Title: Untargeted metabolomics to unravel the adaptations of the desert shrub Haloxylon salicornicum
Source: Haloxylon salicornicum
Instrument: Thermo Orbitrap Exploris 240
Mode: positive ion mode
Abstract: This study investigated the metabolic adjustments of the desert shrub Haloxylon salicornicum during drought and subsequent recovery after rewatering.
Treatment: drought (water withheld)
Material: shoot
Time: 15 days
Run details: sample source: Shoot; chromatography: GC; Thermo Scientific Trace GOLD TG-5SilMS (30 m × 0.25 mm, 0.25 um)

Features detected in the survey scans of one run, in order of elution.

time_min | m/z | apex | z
14.79 | 163.097 | 1.9e7 | -
14.79 | 377.110 | 1.4e7 | -
14.79 | 76.026 | 9.4e6 | -
14.79 | 74.046 | 5.5e7 | -
14.80 | 67.018 | 6.3e7 | -
14.80 | 91.057 | 5.9e7 | -
14.80 | 229.108 | 2.6e7 | 1
14.80 | 43.000 | 2.4e7 | -
14.80 | 285.061 | 3.9e7 | 1
14.80 | 129.073 | 3.1e7 | -
14.80 | 46.995 | 2.9e7 | -
14.80 | 111.008 | 1.5e7 | -
14.80 | 133.050 | 1.1e7 | -
14.80 | 61.011 | 4.9e7 | -
14.80 | 169.035 | 1.2e7 | -
14.81 | 61.011 | 3.8e7 | -
14.81 | 75.044 | 3.7e7 | -
14.81 | 245.103 | 4.5e7 | 1
14.81 | 59.031 | 2.1e7 | -
14.81 | 319.122 | 1.9e7 | 1
14.81 | 83.013 | 1.8e7 | -
14.81 | 129.037 | 1.2e7 | -
14.81 | 267.123 | 2.0e7 | 1
14.81 | 204.100 | 1.6e7 | -
14.81 | 117.089 | 1.1e7 | 1
14.81 | 189.076 | 9.6e6 | -
14.81 | 217.108 | 2.5e7 | 1
14.84 | 68.050 | 1.4e7 | -
14.84 | 70.065 | 1.2e7 | 1
14.85 | 59.031 | 1.1e7 | -
14.85 | 68.050 | 2.1e7 | 1
14.85 | 45.016 | 2.1e7 | -
14.85 | 140.089 | 1.1e7 | -
14.85 | 142.105 | 3.7e7 | 1
14.85 | 256.166 | 3.5e7 | 1
14.85 | 100.058 | 1.8e7 | 1
14.85 | 61.011 | 9.7e6 | -
14.85 | 141.084 | 4.4e7 | 1
14.85 | 70.065 | 1.3e7 | -
14.91 | 160.079 | 2.5e7 | 1
